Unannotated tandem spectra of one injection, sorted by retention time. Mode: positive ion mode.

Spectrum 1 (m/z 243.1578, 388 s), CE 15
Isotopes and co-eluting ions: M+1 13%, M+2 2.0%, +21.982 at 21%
> 102.9709 508
> 119.0844 541
> 121.0634 935
> 124.9686 853
> 144.0877 541
> 150.0850 639
> 155.0629 787
> 155.0844 623
> 157.1008 672
> 159.1152 1000
> 167.0857 900
> 169.0999 606
> 178.1630 475
> 214.0870 623

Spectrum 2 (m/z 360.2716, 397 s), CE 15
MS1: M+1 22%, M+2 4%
> 127.1133 630
> 131.0862 548
> 155.0847 616
> 171.1158 709
> 186.1338 712
> 208.0722 781
> 213.0199 671
> 243.0672 562
> 263.1758 918
> 282.0220 1000
> 293.3277 548
> 322.1031 726
> 328.2580 849
> 360.2760 562

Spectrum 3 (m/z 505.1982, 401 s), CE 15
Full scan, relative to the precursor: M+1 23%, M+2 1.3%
> 107.8881 40
> 328.1830 41
> 329.1693 1000
> 330.1726 278
> 331.1770 39
> 505.1997 623

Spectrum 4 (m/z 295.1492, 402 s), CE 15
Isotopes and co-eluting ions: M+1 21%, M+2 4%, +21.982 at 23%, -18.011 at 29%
> 130.0480 625
> 136.9916 604
> 155.0611 938
> 165.1264 979
> 167.1849 895
> 172.0998 688
> 173.0254 625
> 178.0170 708
> 188.0910 604
> 191.8955 729
> 223.1001 646
> 267.1712 729
> 268.1851 708
> 284.7999 1000

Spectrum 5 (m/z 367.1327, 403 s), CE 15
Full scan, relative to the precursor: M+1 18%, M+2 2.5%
> 166.0791 517
> 179.0658 828
> 207.1210 862
> 228.0464 604
> 247.0122 1000
> 249.1194 862
> 253.1561 552
> 257.1149 569
> 278.1959 535
> 283.0982 638
> 309.1750 535
> 350.0931 535
> 353.2372 552
> 355.2647 604

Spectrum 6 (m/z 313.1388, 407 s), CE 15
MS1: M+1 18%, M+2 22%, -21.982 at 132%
> 105.0705 470
> 107.0845 250
> 136.1215 267
> 141.0697 238
> 142.0773 331
> 144.1005 1000
> 160.0380 377
> 179.0827 273
> 181.0998 244
> 197.0640 255
> 212.2019 244
> 275.0584 440
> 289.1447 261
> 293.3425 244

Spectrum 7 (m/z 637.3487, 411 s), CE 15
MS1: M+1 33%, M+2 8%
> 157.1007 192
> 159.1125 241
> 214.0413 208
> 264.0665 186
> 269.1446 220
> 299.1977 207
> 308.6754 211
> 351.1717 198
> 424.8720 180
> 447.2336 183
> 461.3185 1000
> 462.3269 301
> 550.2310 205
> 637.3471 328

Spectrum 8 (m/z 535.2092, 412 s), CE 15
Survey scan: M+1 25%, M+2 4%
> 359.2520 1000
> 360.2563 292
> 361.2347 64
> 361.2564 50

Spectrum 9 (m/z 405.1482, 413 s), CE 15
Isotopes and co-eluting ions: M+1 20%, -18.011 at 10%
> 133.1008 51
> 157.1008 91
> 161.1301 61
> 171.1147 53
> 176.0148 49
> 199.0170 62
> 209.1138 88
> 287.0894 57
> 341.0260 88
> 369.2354 85
> 369.2444 92
> 370.2386 52
> 387.1389 99
> 405.1494 1000

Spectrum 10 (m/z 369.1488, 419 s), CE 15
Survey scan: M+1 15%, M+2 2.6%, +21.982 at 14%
> 122.0634 451
> 131.0836 422
> 157.0327 653
> 183.0356 408
> 185.0310 568
> 195.1304 524
> 209.1313 510
> 217.0832 437
> 219.1037 859
> 245.0843 1000
> 263.0954 597
> 285.1074 757
> 291.0822 583
> 320.8131 641

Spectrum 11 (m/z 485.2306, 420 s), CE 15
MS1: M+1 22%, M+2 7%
> 119.0855 175
> 159.1156 285
> 161.1299 205
> 162.9966 205
> 199.0204 648
> 252.0654 182
> 255.2110 373
> 269.1107 244
> 286.0711 165
> 307.1222 179
> 311.2176 1000
> 313.2110 616
> 355.1115 434
> 463.9141 238

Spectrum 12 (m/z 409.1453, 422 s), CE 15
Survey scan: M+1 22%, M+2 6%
> 135.0458 124
> 140.1065 109
> 153.0554 202
> 161.1311 73
> 176.1935 91
> 209.1162 1000
> 233.1142 85
> 305.1030 86
> 310.9322 78
> 367.1313 84
> 367.1395 82
> 369.1408 83
> 375.2130 68
> 409.1448 135

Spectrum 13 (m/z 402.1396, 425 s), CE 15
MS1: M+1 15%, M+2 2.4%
> 105.0689 36
> 119.0849 97
> 157.0318 78
> 161.1314 254
> 162.1355 92
> 189.0209 38
> 197.0629 100
> 199.0204 121
> 199.0782 100
> 201.0933 174
> 229.1182 1000
> 230.1215 54
> 245.0831 196
> 395.1498 152

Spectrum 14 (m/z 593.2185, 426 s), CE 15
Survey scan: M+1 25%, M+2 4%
> 105.0692 95
> 119.0856 185
> 161.1315 1000
> 162.1347 134
> 199.0784 84
> 201.0932 259
> 226.1105 254
> 245.0829 562
> 287.0936 302
> 305.1185 98
> 361.0930 344
> 385.0943 168
> 395.1480 232
> 451.2117 227

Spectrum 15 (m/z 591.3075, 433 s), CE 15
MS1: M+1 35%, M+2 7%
> 161.1301 195
> 162.9990 66
> 170.1562 61
> 287.0939 102
> 346.8762 73
> 361.0961 134
> 395.2257 106
> 415.2686 214
> 415.2785 1000
> 416.2817 220
> 417.2866 152
> 425.2364 74
> 493.1870 118
> 591.3061 610

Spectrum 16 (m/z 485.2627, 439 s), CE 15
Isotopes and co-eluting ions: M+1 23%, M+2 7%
> 102.9659 1000
> 185.1267 645
> 242.1966 807
> 246.0096 661
> 322.2087 984
> 323.1050 613
> 341.1674 548
> 347.2478 984
> 353.0804 613
> 354.7935 532
> 377.7131 532
> 383.0765 629
> 456.1640 709
> 485.2658 558

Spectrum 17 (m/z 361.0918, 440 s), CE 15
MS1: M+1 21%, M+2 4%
> 105.0698 90
> 117.0689 34
> 119.0842 273
> 161.1316 1000
> 252.1047 38
> 321.2094 38

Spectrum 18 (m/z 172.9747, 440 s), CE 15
> 105.0682 480
> 117.0353 1000
> 129.0707 280
> 133.0880 456
> 148.0974 319

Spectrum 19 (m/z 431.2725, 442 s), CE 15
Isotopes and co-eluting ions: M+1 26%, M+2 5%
> 131.0025 54
> 155.0493 62
> 156.0777 56
> 170.9421 68
> 177.1244 86
> 222.9696 74
> 227.9271 88
> 249.0464 76
> 275.0515 60
> 314.6865 54
> 399.2885 66
> 414.1906 82
> 414.2462 86
> 431.2730 1000

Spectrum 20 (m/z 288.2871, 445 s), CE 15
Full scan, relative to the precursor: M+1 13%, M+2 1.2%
> 104.9429 216
> 111.9821 235
> 135.1662 254
> 140.0519 229
> 168.0942 241
> 178.0818 229
> 185.7839 235
> 218.2567 286
> 229.8133 419
> 231.2479 235
> 237.2176 235
> 282.7129 222
> 283.0415 273
> 288.2865 1000

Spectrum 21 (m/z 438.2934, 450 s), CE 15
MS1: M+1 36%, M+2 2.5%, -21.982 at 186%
> 162.1359 46
> 163.2046 50
> 191.1423 52
> 232.8781 60
> 296.6833 112
> 334.7222 62
> 336.8488 50
> 340.1905 54
> 365.0349 66
> 380.9651 52
> 385.9598 122
> 410.7462 56
> 416.8593 76
> 438.2909 1000

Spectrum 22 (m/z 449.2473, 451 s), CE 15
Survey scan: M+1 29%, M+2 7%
> 144.9442 164
> 156.0368 129
> 160.1173 189
> 171.1110 169
> 244.8859 134
> 303.2279 229
> 347.1367 199
> 373.2368 144
> 385.1719 209
> 431.2340 918
> 431.2448 510
> 432.2400 691
> 433.2374 502
> 449.2470 1000

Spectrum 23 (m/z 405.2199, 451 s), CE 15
> 142.9967 309
> 201.0261 264
> 229.1147 217
> 263.1310 227
> 287.1615 273
> 305.1074 209
> 310.1862 209
> 332.1161 282
> 339.1511 345
> 348.2083 209
> 369.8228 218
> 387.1714 436
> 388.2151 455
> 405.2204 1000

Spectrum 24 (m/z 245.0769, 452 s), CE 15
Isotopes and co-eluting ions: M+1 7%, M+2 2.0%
> 107.0724 602
> 124.0862 963
> 148.9735 762
> 162.1008 562
> 172.0808 1000
> 184.0073 923
> 215.0802 882

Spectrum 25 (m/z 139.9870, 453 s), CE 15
> 101.9583 347
> 103.9043 531
> 113.1177 673
> 116.0588 306
> 117.0094 959
> 119.0142 510
> 119.1019 388
> 119.9429 367
> 123.8375 531
> 125.9905 1000
> 129.9774 465
> 131.8700 306
> 133.1475 347
> 137.1409 347

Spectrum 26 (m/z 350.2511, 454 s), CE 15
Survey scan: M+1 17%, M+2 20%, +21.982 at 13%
> 133.0627 656
> 143.0888 1000
> 158.9553 531
> 160.1034 438
> 171.1133 490
> 171.1193 699
> 173.1249 719
> 179.0421 375
> 188.1326 438
> 201.2253 375
> 207.1137 516
> 254.1378 453
> 277.1142 344
> 333.1672 469

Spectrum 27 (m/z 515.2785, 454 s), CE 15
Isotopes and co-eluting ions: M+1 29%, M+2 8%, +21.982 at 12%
> 142.9378 418
> 278.0756 70
> 288.9867 70
> 319.9435 77
> 339.2491 1000
> 340.2533 278
> 341.2634 89
> 361.9046 128
> 397.2711 109
> 431.1473 72
> 464.5534 87
> 488.0960 246
> 512.8641 118
> 515.2719 176

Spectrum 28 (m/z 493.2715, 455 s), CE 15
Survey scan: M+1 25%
> 139.1289 350
> 167.0352 199
> 272.0602 226
> 282.1564 185
> 319.0244 185
> 319.2247 268
> 333.6754 206
> 342.2411 178
> 410.7685 185
> 413.9972 185
> 420.1012 254
> 421.0869 302
> 475.2596 808
> 493.2731 1000

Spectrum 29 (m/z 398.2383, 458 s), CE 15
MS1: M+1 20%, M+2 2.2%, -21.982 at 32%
> 398.2383 1000

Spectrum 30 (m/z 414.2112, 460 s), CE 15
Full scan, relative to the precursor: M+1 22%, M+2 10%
> 163.9908 638
> 195.1457 400
> 230.9546 363
> 241.1926 550
> 249.1523 312
> 260.1376 325
> 282.8672 337
> 292.9938 337
> 318.2249 575
> 329.8007 1000
> 356.2145 475
> 358.7708 337
> 376.9388 538
> 414.2102 643

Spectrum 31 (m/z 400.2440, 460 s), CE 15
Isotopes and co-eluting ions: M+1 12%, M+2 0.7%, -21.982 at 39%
> 128.0585 351
> 160.9909 297
> 173.9957 324
> 197.0667 378
> 213.1628 446
> 215.0785 473
> 298.8634 392
> 299.1413 311
> 299.3358 297
> 300.1229 460
> 379.2610 500
> 382.2851 297
> 397.1693 297
> 400.2451 1000

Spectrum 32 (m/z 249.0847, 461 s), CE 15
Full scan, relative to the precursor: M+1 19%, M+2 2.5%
> 115.0701 729
> 122.0904 576
> 125.9869 525
> 129.0028 525
> 129.0695 711
> 132.9046 593
> 154.0592 559
> 167.1412 491
> 184.9613 593
> 193.1388 661
> 209.1130 812
> 210.8716 1000
> 239.9180 559
> 245.7589 712

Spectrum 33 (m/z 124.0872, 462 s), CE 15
> 107.6415 1000
> 114.1980 428
> 115.6499 771

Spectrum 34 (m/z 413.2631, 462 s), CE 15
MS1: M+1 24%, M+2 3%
> 103.0374 292
> 132.9259 236
> 199.0517 292
> 207.8831 326
> 242.0793 214
> 296.0587 214
> 310.8913 315
> 314.0319 292
> 322.8658 247
> 336.8370 270
> 368.7160 303
> 375.2100 270
> 394.9380 1000
> 413.2662 247

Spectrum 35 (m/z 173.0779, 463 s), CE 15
> 116.0475 507
> 119.0835 440
> 119.0871 549
> 132.0768 350
> 132.0807 1000
> 132.0865 381
> 134.0697 431
> 159.0964 558

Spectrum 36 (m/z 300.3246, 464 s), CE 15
> 107.0740 420
> 114.0663 360
> 128.0486 600
> 148.9880 380
> 156.8843 420
> 170.9932 352
> 171.0732 660
> 194.0024 417
> 204.1677 680
> 219.0331 1000
> 231.0745 380
> 264.0933 400
> 277.0712 460
> 300.3230 380

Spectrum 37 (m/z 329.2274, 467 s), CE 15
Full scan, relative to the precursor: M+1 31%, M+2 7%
> 167.0391 293
> 175.0161 527
> 178.0725 293
> 225.0343 449
> 229.0719 469
> 233.0751 352
> 234.9105 313
> 241.1958 508
> 252.8556 489
> 253.1561 391
> 254.2495 371
> 272.9824 410
> 283.1095 606
> 329.2309 1000

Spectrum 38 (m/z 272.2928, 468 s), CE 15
> 146.0585 1000
> 155.0708 273
> 168.9232 255
> 171.0817 509
> 182.0905 491
> 190.9979 509
> 235.8594 327
> 254.2834 873
> 272.2952 473

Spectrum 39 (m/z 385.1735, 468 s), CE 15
> 105.0698 698
> 118.9204 535
> 171.0607 349
> 175.0124 582
> 190.8826 674
> 232.0219 349
> 236.9075 535
> 239.1197 419
> 240.8414 419
> 302.8531 1000
> 331.0751 349
> 335.1277 349
> 347.2136 395
> 358.0069 930

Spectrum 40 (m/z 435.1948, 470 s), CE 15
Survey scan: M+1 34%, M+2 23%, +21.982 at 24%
> 105.9731 460
> 132.9872 460
> 164.9474 526
> 223.0992 434
> 232.8182 526
> 260.0057 776
> 286.3137 1000
> 309.8833 447
> 330.8444 460
> 340.0013 750
> 344.9881 540
> 349.1125 579
> 369.1216 460
> 396.8253 447

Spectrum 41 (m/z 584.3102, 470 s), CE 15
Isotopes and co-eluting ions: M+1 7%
> 224.9103 48
> 247.7254 48
> 281.1088 72
> 281.1528 63
> 342.9249 63
> 375.2029 50
> 410.9938 52
> 459.6659 70
> 461.3773 64
> 471.0325 48
> 515.2595 47
> 525.2402 50
> 539.1234 68
> 584.3110 1000

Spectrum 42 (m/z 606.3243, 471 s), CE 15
> 300.8425 180
> 338.2678 222
> 355.2029 355
> 361.1715 186
> 366.9068 168
> 436.0518 282
> 440.4599 186
> 471.9325 229
> 489.5943 186
> 524.2708 174
> 553.6693 204
> 564.1653 174
> 597.2999 234
> 606.3190 1000

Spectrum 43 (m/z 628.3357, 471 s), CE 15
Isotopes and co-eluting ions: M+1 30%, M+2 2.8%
> 216.8969 686
> 229.2300 451
> 231.1695 647
> 269.8570 706
> 309.8925 471
> 322.8185 471
> 379.6947 451
> 398.7377 510
> 407.9153 431
> 415.0294 1000
> 455.2596 529
> 455.3060 431
> 547.1591 510
> 628.3308 824

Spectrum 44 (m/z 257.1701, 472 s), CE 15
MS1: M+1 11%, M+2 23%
> 129.0695 306
> 132.0789 428
> 136.9302 1000
> 159.9322 551
> 160.9758 406
> 165.1680 796
> 173.0802 449
> 183.0829 449
> 183.0955 510
> 186.0353 735
> 215.1098 918
> 234.1107 388
> 240.0974 490
> 254.2280 592

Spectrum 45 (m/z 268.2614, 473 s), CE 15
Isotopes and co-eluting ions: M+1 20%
> 100.9061 87
> 103.9222 142
> 113.9590 82
> 140.9307 117
> 144.8952 82
> 162.9938 92
> 189.9874 87
> 192.9232 197
> 197.9566 85
> 202.1693 87
> 209.0611 102
> 253.1005 100
> 253.1341 85
> 268.2602 1000

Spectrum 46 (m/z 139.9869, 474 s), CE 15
> 125.0458 1000

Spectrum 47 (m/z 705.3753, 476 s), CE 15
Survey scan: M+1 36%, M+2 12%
> 164.2085 211
> 166.9844 193
> 251.1007 1000
> 290.0237 237
> 321.3914 219
> 325.1026 228
> 390.0240 193
> 412.2391 184
> 436.1594 316
> 506.9909 202
> 575.7115 211
> 588.4243 246
> 614.7267 333
> 621.3286 193

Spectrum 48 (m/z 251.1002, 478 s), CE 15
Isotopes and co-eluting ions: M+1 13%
> 129.0709 286
> 155.1781 305
> 157.0184 311
> 160.9537 299
> 166.1495 286
> 171.0845 280
> 187.7757 356
> 197.8278 381
> 205.2382 292
> 213.8777 527
> 234.0671 299
> 238.0269 286
> 240.8491 273
> 251.1008 1000

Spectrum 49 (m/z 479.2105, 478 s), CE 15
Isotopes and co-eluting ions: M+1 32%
> 184.0566 53
> 206.1380 72
> 216.1825 64
> 219.0617 53
> 251.1015 1000
> 252.1017 141
> 293.8120 90
> 350.9976 51
> 366.8216 50
> 382.2613 53
> 418.1692 73
> 443.8050 55
> 445.2838 62
> 465.0060 83

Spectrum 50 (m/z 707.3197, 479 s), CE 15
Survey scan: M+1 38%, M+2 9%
> 251.0973 1000
> 303.7953 365
> 327.1342 553
> 394.2258 341
> 417.8444 365
> 431.6804 341
> 465.8030 318
> 467.1463 518
> 532.7671 376
> 574.6147 647
> 589.2445 318
> 659.1333 329
> 674.3285 388
> 703.7991 670

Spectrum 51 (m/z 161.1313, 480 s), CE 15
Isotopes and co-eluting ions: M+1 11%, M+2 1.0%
> 122.0857 1000
> 140.9100 500

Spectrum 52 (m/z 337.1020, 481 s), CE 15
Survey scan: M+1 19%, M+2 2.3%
> 127.9077 235
> 138.1845 299
> 142.1665 202
> 157.0112 179
> 190.0679 166
> 210.1486 276
> 233.1145 216
> 236.0493 258
> 239.2751 161
> 243.9405 184
> 249.1667 308
> 269.2363 225
> 303.8995 248
> 337.0982 1000

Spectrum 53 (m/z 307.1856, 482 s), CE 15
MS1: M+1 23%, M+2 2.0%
> 116.9295 340
> 117.0690 340
> 119.1521 373
> 171.1159 434
> 173.0323 321
> 184.8854 1000
> 209.8732 396
> 218.8484 453
> 230.1477 283
> 249.9787 283
> 251.0991 377
> 254.3155 283
> 266.9889 396
> 282.1867 358

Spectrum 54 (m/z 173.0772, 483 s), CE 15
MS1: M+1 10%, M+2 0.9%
> 106.0620 421
> 134.0711 500
> 144.0825 1000
> 145.0864 737
> 156.1232 447
> 159.0585 842

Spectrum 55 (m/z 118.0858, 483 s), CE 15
> 112.1692 652
> 118.0833 1000

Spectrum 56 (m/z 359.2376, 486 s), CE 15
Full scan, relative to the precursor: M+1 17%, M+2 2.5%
> 127.9992 7
> 197.7810 6
> 237.0247 14
> 239.1753 8
> 274.8777 9
> 276.1112 8
> 284.9239 6
> 291.8397 7
> 295.8929 8
> 296.7669 7
> 323.2156 8
> 346.9404 8
> 352.7543 7
> 359.2380 1000

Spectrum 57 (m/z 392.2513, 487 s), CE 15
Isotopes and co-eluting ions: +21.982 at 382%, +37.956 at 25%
> 143.0872 201
> 144.8465 232
> 149.0222 1000
> 150.0260 444
> 188.9701 667
> 207.1105 222
> 210.0410 283
> 253.7243 333
> 283.1130 252
> 283.1831 374
> 304.8171 303
> 308.2011 512
> 335.3020 242
> 335.3815 333

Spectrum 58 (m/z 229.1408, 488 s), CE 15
> 144.9047 170
> 146.8211 261
> 147.9326 295
> 151.0379 1000
> 159.0926 261
> 162.0201 295
> 164.0604 273
> 174.0547 330
> 188.0790 216

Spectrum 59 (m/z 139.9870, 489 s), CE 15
> 99.9934 309
> 100.9582 597
> 105.9777 291
> 105.9909 709
> 121.9332 304
> 124.8903 1000
> 133.9219 455
> 135.0836 291
> 137.1810 600

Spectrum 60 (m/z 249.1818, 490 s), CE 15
> 140.9122 484
> 149.0224 484
> 179.0809 516
> 191.0835 516
> 192.9809 1000
> 202.8737 903
> 221.0945 774

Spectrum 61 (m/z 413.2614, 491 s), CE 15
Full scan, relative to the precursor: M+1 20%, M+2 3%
> 159.1132 708
> 184.8914 390
> 226.2162 708
> 254.8277 561
> 260.0493 537
> 267.1168 610
> 283.7527 585
> 288.9124 439
> 320.8581 708
> 358.1957 439
> 371.1505 463
> 372.1555 732
> 378.1000 708
> 413.2571 1000

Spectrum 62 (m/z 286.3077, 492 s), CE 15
> 151.1236 1000
> 155.0832 679
> 157.0147 786
> 187.1343 500
> 286.3075 679

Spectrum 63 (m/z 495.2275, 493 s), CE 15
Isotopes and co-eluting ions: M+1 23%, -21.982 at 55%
> 160.9814 56
> 164.9555 44
> 190.1291 45
> 295.0966 44
> 311.3234 44
> 318.2360 46
> 324.9929 48
> 361.3294 44
> 368.0197 52
> 383.7603 58
> 429.4329 44
> 477.2180 99
> 493.1567 43
> 495.2283 1000

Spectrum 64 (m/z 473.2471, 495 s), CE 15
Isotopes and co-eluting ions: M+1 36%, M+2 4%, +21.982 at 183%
> 127.0017 613
> 175.0350 774
> 211.0429 641
> 257.1359 645
> 304.8563 1000
> 321.0261 742
> 329.2032 677
> 339.0383 839
> 340.2540 709
> 344.8137 645
> 376.1739 548
> 400.3782 839
> 437.7062 645
> 440.3266 677

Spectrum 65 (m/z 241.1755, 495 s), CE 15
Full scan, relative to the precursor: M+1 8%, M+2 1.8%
> 118.0643 394
> 146.0836 312
> 146.0963 792
> 153.0658 292
> 159.0956 562
> 163.1181 499
> 186.1175 583
> 208.1131 396
> 222.8987 333
> 239.1551 1000

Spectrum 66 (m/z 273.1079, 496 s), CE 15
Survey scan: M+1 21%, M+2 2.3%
> 100.1122 629
> 127.1426 851
> 145.0623 914
> 148.1119 428
> 160.0865 428
> 170.0714 1000
> 191.1393 714
> 220.0923 543
> 263.2946 543

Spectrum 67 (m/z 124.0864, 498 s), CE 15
> 103.5972 957
> 104.6397 696
> 122.0733 1000

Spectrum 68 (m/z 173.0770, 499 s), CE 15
> 103.0529 446
> 105.0677 726
> 119.0875 314
> 132.0812 451
> 157.0387 1000
> 161.0946 726

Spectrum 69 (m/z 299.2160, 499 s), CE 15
> 164.0573 339
> 176.0888 411
> 184.8837 799
> 184.8882 321
> 197.0586 500
> 216.8963 286
> 218.0805 268
> 257.1427 393
> 258.1620 250
> 282.8743 661
> 299.2194 1000

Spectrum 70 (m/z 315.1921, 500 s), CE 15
> 158.8918 613
> 283.8897 1000
> 296.3262 677
> 311.9370 484

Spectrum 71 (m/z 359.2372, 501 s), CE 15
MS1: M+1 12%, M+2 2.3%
> 119.0855 452
> 135.9907 154
> 144.1297 228
> 166.7919 144
> 208.0029 133
> 211.0749 234
> 263.8918 189
> 266.7682 154
> 313.7069 160
> 315.0011 135
> 316.1604 141
> 326.8322 157
> 338.4110 128
> 359.2356 1000

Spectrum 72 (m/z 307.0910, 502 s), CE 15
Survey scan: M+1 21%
> 105.0350 535
> 108.0423 954
> 121.0298 582
> 125.0810 721
> 163.0771 977
> 174.1341 582
> 220.9775 628
> 222.1422 721
> 236.1932 698
> 262.2568 604
> 268.2975 604
> 288.2755 512
> 289.6811 1000
> 302.3458 768

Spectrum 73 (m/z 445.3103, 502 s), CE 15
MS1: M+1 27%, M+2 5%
> 180.8720 109
> 184.8883 54
> 221.9306 56
> 222.9081 56
> 244.8903 43
> 285.8115 54
> 290.1005 72
> 300.1373 62
> 300.8116 47
> 363.1476 60
> 373.3055 49
> 388.6996 41
> 407.1137 62
> 445.3103 1000

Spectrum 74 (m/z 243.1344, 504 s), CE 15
> 124.0880 732
> 131.0360 433
> 143.0744 634
> 154.9030 561
> 158.0938 415
> 162.0975 659
> 168.9785 366
> 170.0711 1000
> 181.0987 512
> 187.0267 390

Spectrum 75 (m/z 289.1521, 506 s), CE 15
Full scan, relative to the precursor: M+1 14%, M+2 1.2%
> 107.0152 368
> 111.1358 631
> 113.9201 408
> 137.9115 434
> 181.8253 434
> 182.1060 368
> 183.2072 368
> 185.0991 434
> 195.9380 592
> 236.0676 1000
> 238.2103 382
> 265.7633 566
> 269.8929 895
> 278.2307 553

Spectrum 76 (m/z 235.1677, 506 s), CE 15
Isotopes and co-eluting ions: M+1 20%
> 139.1126 290
> 139.1230 323
> 167.0706 1000
> 179.1037 419
> 217.8685 274
> 218.0663 258
> 223.0826 274
> 228.1301 581
> 235.1666 791

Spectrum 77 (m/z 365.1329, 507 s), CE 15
> 104.0226 116
> 130.9930 119
> 170.9911 142
> 195.0156 113
> 204.0549 237
> 233.0418 107
> 251.0878 124
> 259.1691 202
> 282.2767 196
> 300.8798 119
> 308.1957 130
> 338.2020 160
> 345.0107 207
> 365.1317 1000

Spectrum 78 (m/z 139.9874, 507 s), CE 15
> 112.1889 1000

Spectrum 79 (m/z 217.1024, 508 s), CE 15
> 133.9346 308
> 148.0849 308
> 150.1286 231
> 162.1245 215
> 163.1208 277
> 170.0570 308
> 177.1446 261
> 184.9106 246
> 202.0842 308
> 203.0921 1000
> 217.1022 754

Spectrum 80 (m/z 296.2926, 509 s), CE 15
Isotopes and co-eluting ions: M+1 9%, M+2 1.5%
> 119.0578 253
> 123.1199 186
> 130.0897 194
> 146.0930 181
> 155.0497 165
> 155.0855 156
> 155.8675 165
> 160.1651 203
> 231.7657 181
> 232.9200 198
> 256.1233 165
> 259.2039 152
> 288.9504 177
> 296.2915 1000

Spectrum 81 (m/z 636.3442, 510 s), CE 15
> 105.0708 72
> 287.1424 55
> 293.1928 55
> 300.8693 45
> 323.8653 62
> 423.7566 38
> 425.2120 61
> 442.8066 45
> 469.2194 59
> 511.2268 53
> 546.6304 72
> 570.3066 40
> 589.8676 74
> 636.3347 1000

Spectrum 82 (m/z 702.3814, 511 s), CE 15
> 226.9499 323
> 363.6953 457
> 381.9065 173
> 385.1790 181
> 425.6739 260
> 505.8856 189
> 528.7341 323
> 597.7631 181
> 613.4833 284
> 636.3339 189
> 653.0537 189
> 689.5426 221
> 702.3715 971
> 702.3901 1000

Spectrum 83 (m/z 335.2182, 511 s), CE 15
> 141.0682 500
> 149.0241 476
> 176.9676 571
> 238.0446 333
> 254.0123 452
> 263.1211 476
> 276.1248 738
> 281.8446 786
> 294.0608 1000
> 297.1844 452
> 335.2199 786

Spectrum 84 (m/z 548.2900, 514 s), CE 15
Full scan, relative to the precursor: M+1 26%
> 116.8679 25
> 123.9702 34
> 162.0351 29
> 197.8947 26
> 273.9601 30
> 339.6717 33
> 345.1852 26
> 385.8864 28
> 397.4575 28
> 401.3178 43
> 422.1735 32
> 522.0576 25
> 527.7475 33
> 548.2897 1000

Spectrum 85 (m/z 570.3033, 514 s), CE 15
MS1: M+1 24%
> 184.8878 126
> 218.8496 101
> 230.9492 110
> 277.2563 95
> 326.8401 126
> 336.3452 123
> 372.8350 114
> 372.9371 104
> 401.2773 98
> 466.2416 98
> 509.5924 199
> 549.0653 107
> 551.3006 161
> 570.3020 1000

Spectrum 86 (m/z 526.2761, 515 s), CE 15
> 111.0428 32
> 133.0855 31
> 184.8921 38
> 287.1450 56
> 302.2545 30
> 306.8693 35
> 311.2920 31
> 375.1984 35
> 446.3977 36
> 450.3248 79
> 450.5458 33
> 453.1036 32
> 501.8789 56
> 526.2758 1000

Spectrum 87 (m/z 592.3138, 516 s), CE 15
> 190.0442 935
> 192.8595 543
> 195.8331 652
> 246.8859 630
> 280.8452 1000
> 301.1460 609
> 331.1541 696
> 414.7510 609
> 500.6879 826
> 510.0860 957
> 542.3747 565
> 559.7631 630
> 564.0305 543
> 592.3091 978

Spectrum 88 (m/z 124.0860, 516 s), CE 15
> 124.0856 1000

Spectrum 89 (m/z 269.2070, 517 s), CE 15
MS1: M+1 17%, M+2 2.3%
> 110.0784 439
> 137.8575 463
> 157.9393 378
> 158.0746 389
> 160.8704 427
> 164.0591 1000
> 174.1268 415
> 176.2127 439
> 179.8532 598
> 182.9257 451
> 227.8467 610
> 229.9046 585
> 251.9750 476
> 259.8697 488

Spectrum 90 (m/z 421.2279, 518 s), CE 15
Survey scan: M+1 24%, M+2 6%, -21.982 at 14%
> 146.9809 86
> 158.9635 17
> 194.8868 38
> 197.1076 19
> 203.0404 40
> 221.0551 115
> 222.0535 28
> 247.0694 20
> 273.0188 22
> 321.1411 406
> 322.1449 40
> 387.3051 25
> 399.1536 19
> 421.2279 1000

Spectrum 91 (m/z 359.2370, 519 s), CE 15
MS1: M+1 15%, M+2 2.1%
> 131.0861 50
> 184.8883 50
> 189.7730 58
> 224.8802 42
> 258.8383 58
> 272.0999 40
> 273.0904 42
> 315.7127 49
> 319.1495 38
> 323.1373 67
> 326.8331 42
> 334.1768 36
> 344.8459 47
> 359.2363 1000

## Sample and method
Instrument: Waters SYNAPT G2-S
